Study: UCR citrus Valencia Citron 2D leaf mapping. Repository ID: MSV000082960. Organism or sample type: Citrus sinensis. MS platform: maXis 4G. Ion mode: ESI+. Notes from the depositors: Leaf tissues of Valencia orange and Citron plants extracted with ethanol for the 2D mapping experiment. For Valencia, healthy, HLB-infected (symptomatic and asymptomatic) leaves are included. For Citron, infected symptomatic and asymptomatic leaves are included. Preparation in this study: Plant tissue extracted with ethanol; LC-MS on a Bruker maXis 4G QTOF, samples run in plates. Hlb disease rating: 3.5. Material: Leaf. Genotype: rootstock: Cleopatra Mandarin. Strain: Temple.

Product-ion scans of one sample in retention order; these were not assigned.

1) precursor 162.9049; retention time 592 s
75.0433   193
83.0621   217
84.9582   273
93.0613   130
108.0888   99
115.9665   130
117.0573   398
117.9593   143
117.9781   484
119.9570   236
119.9737   267
124.0787   149
130.9672   155
132.9664   143
135.9693   435
137.0831   149
140.0298   199
140.9806   124
145.0487   75
145.0650   155
147.1139   217
148.0544   137
152.0217   68
162.9052   1000

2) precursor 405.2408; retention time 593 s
95.0813   65
107.0863   57
131.0495   96
149.1324   112
151.0002   55
161.1261   59
163.1470   259
173.0574   61
175.0372   129
189.0525   637
190.0553   59
197.0896   51
198.0986   53
199.0376   92
201.0527   145
203.0729   294
215.0656   127
228.0802   65
229.0843   161
240.0749   149
243.0745   65
243.1109   190
254.9720   73
255.1002   1000
256.1012   161
267.0958   84
269.1176   422
270.1150   69
281.1223   67
293.1079   92
295.1325   180
297.1488   78
299.1521   57
336.1333   63
360.1154   73
405.2389   324

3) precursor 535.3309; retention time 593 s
181.0852   92
182.0884   63
183.0979   37
184.1091   43
195.1055   37
196.1119   105
222.1241   36
252.1724   1000
253.1785   194
254.1786   49
535.3333   79

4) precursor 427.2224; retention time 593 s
172.9883   103
188.0694   67
188.9170   73
191.0297   65
235.8959   65
243.0807   32
252.8722   53
261.0999   38
283.2354   32
314.1479   85
346.8084   47
353.9379   73
354.8413   59
362.9211   62
381.2007   59
384.9897   47
399.2229   44
403.1268   73
425.2940   50
425.3400   56
425.3776   100
427.2245   1000

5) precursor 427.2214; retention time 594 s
120.0896   60
161.0334   74
206.1978   77
251.1275   74
285.7842   60
306.1254   98
306.8486   77
313.1331   53
313.8267   119
330.8492   46
332.8477   46
334.8911   53
343.1332   56
343.7636   67
350.8603   95
354.3053   74
360.8423   70
378.8625   123
379.1676   67
379.9700   63
380.2131   81
380.8596   63
412.8693   63
419.8200   53
425.0013   84
425.3352   105
427.2222   1000

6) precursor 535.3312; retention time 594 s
120.9727   40
153.0600   51
168.0820   37
169.0769   46
180.0538   56
181.0888   113
182.1006   40
196.0838   44
196.1123   307
198.1141   47
203.0345   56
205.0877   39
247.0181   44
250.1549   74
252.1727   1000
252.2532   54
253.1713   179
254.1756   40
268.1434   42
277.2147   46
282.2870   62
299.3088   59
302.7881   37
311.1512   37
313.1474   57
318.2173   42
365.1950   39
390.2109   47
394.8016   47
447.2802   74
463.2763   44
471.7783   37
505.7706   39
533.1954   37
533.3127   64
535.3304   94

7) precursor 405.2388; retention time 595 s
81.0144   124
82.9454   129
99.9745   129
127.1139   97
131.0493   111
135.1177   189
160.0500   134
161.1296   115
163.1461   479
164.1433   101
175.0451   97
178.0544   97
178.1332   111
187.0393   221
189.0528   802
190.0538   230
201.0575   124
217.0753   230
229.0827   157
237.0021   115
240.0792   120
243.1079   157
255.1009   1000
256.1030   138
257.0800   101
269.1121   332
269.8089   106
270.1266   106
272.1315   97
281.1152   152
283.1236   111
295.1348   120
323.1574   147
365.0721   106
403.1910   129
405.2447   341

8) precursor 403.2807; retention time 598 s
80.9454   26
110.9978   53
137.0741   36
153.0874   21
177.1209   45
189.0201   25
198.9531   21
200.0703   45
221.1881   38
261.8839   36
263.1599   25
269.1133   33
278.8498   23
344.8110   35
357.8312   76
403.2791   1000

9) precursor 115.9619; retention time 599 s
74.9378   173
102.9424   113
110.9580   103
115.9646   1000

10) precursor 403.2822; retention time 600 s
107.0449   48
138.9881   43
189.1744   48
190.0653   71
205.9410   55
250.8245   43
262.8795   43
263.1195   50
268.9071   52
304.9373   55
316.1354   29
326.7915   43
332.9409   36
340.8209   33
341.7852   40
361.9820   48
403.2794   1000

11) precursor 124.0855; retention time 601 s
116.9698   55
124.0861   1000

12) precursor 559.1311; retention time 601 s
140.0680   28
158.9655   28
166.0417   38
180.0905   33
199.1529   37
224.0563   38
228.1032   33
234.9133   52
284.8213   58
287.0107   33
300.0524   48
301.0498   25
342.9447   37
379.7841   57
393.0342   42
402.7953   23
446.3271   37
452.9277   18
471.8031   18
475.6801   38
496.7836   28
499.0672   25
530.1646   47
556.1826   35
556.4444   27
556.6749   42
557.2829   38
559.1262   1000

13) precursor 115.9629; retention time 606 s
74.9367   229
115.9637   1000

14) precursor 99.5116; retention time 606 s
79.0182   176
97.0108   1000
97.5046   104
99.5100   482

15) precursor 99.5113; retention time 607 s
88.0038   426
97.0101   1000

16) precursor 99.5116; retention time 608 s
88.0018   890
88.0217   330
97.0067   1000
97.0271   615

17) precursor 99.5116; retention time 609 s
88.0044   427
99.5110   1000

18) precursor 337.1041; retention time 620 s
114.9492   500
169.8439   700
192.8006   400
192.9040   675
196.9495   900
198.9577   550
214.1189   775
222.1011   775
229.0878   1000
233.9113   300
252.7819   400
265.1316   500
272.0166   325
282.9103   550
294.9029   525
308.9063   575
311.8929   575
322.2433   675

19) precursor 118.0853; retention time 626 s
100.0404   45
118.0845   1000

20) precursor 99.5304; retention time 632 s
82.9974   755
88.0017   623
97.0088   1000

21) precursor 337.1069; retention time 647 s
115.9636   87
139.0706   84
185.8885   107
190.9676   97
204.1242   131
212.1110   91
219.1403   97
230.1537   67
251.1326   57
252.8602   60
256.8716   64
275.8548   60
288.8611   57
290.8898   64
294.8694   54
298.9671   70
302.9229   87
308.9044   77
310.8806   54
312.8311   94
312.8781   50
319.0573   77
323.9769   40
333.6537   37
335.2532   64
335.3131   54
337.1025   1000

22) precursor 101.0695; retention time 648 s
79.0167   94
97.0186   60
98.0053   66
101.0696   1000

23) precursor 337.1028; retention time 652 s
135.9655   92
189.9922   179
247.9288   101
273.8470   78
274.8139   69
274.9235   73
289.2255   151
291.8926   119
308.9051   147
312.8560   138
320.8564   73
326.9237   64
331.8849   193
333.8579   110
335.1998   69
335.2571   69
337.1059   1000

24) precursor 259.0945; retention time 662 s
90.9753   104
116.0583   63
117.0680   60
146.0664   50
154.0711   35
171.0825   48
173.0556   35
175.9042   60
184.0504   58
184.0860   43
185.0594   54
193.0485   50
198.0635   56
201.0580   73
202.0222   54
205.0510   93
213.0239   45
213.0513   35
214.0585   39
217.0520   52
227.0691   119
228.0833   58
228.8882   58
229.0416   99
234.9384   108
235.8917   35
235.9397   41
236.8944   45
238.8703   24
243.0616   76
252.9458   156
254.9338   48
255.9459   52
259.0969   1000

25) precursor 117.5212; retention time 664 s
76.9325   1000
94.9410   920

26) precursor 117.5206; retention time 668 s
96.5135   880
115.5219   1000

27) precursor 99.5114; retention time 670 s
88.0031   257
97.0105   1000
97.0262   284

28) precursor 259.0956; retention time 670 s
115.0543   42
173.0605   63
173.1069   36
189.0524   56
201.0468   27
202.0487   69
203.0929   71
205.0507   36
206.0472   33
212.8804   38
216.0393   33
216.0798   25
217.0484   59
217.1270   46
227.0353   42
227.0638   52
229.0455   115
230.0544   40
234.9178   67
235.8918   75
238.8833   79
243.0635   50
244.0647   42
247.1738   46
252.9483   82
253.9086   38
253.9502   71
256.8836   25
259.0961   1000

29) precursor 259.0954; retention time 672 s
84.9616   42
115.9682   63
133.0593   26
134.9578   59
145.0294   49
153.0707   52
153.9797   49
176.1148   47
177.0596   73
189.0504   91
204.9348   49
205.0463   54
205.8836   52
207.8752   75
210.9482   70
213.0531   49
215.0620   52
217.0798   40
218.0846   49
222.8586   37
228.8895   47
229.0449   229
230.0528   54
234.9411   63
235.8934   30
241.0816   28
243.0553   26
243.2809   33
248.9402   56
252.9238   40
252.9541   192
253.9082   61
253.9770   75
259.0959   1000

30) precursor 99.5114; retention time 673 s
88.0036   161
95.9427   122
97.0092   1000
99.5123   633

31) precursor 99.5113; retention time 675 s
79.0161   145
88.0036   285
97.0095   1000

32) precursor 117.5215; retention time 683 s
94.9392   480
111.9557   1000

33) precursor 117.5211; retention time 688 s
94.9420   1000
107.0151   347
115.9601   250

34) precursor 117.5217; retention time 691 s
116.0828   96
116.9703   1000
117.0710   204
117.9578   186
117.9705   174

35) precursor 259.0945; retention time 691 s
156.0534   72
158.1053   86
161.0552   100
189.0535   179
205.0537   127
206.0536   69
216.0391   96
217.0501   86
217.0780   55
227.0720   161
229.0451   168
229.0811   82
231.0978   82
231.9050   62
235.8876   62
236.9785   96
243.0660   141
244.0744   107
251.0129   79
251.9063   96
252.9458   210
253.9018   144
257.1605   65
259.0922   1000

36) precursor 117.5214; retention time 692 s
76.9320   1000
101.9497   400

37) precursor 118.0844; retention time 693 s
76.9325   122
94.9439   28
112.9514   26
118.0845   1000

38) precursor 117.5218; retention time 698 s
76.9328   955
77.0209   1000
94.9373   818

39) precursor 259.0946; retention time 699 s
172.0745   86
184.0489   118
188.0439   57
189.0416   50
191.0262   75
192.9052   65
200.0429   79
201.0519   68
205.0588   100
213.0555   108
217.0489   165
218.8529   54
220.0625   93
227.0675   179
229.0451   308
229.8996   43
230.0518   86
231.0860   47
243.0661   201
245.0742   100
245.8854   79
252.9037   176
252.9507   86
253.8953   111
259.0962   1000

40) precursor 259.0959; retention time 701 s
131.0477   667
134.9744   405
177.1005   476
189.0482   976
205.0151   476
205.0440   905
213.0553   595
216.1530   524
217.0445   571
217.0870   500
220.8655   524
227.0722   1000
228.9005   452
229.0459   738
234.8931   571
235.9066   310
243.0723   405
253.8975   286
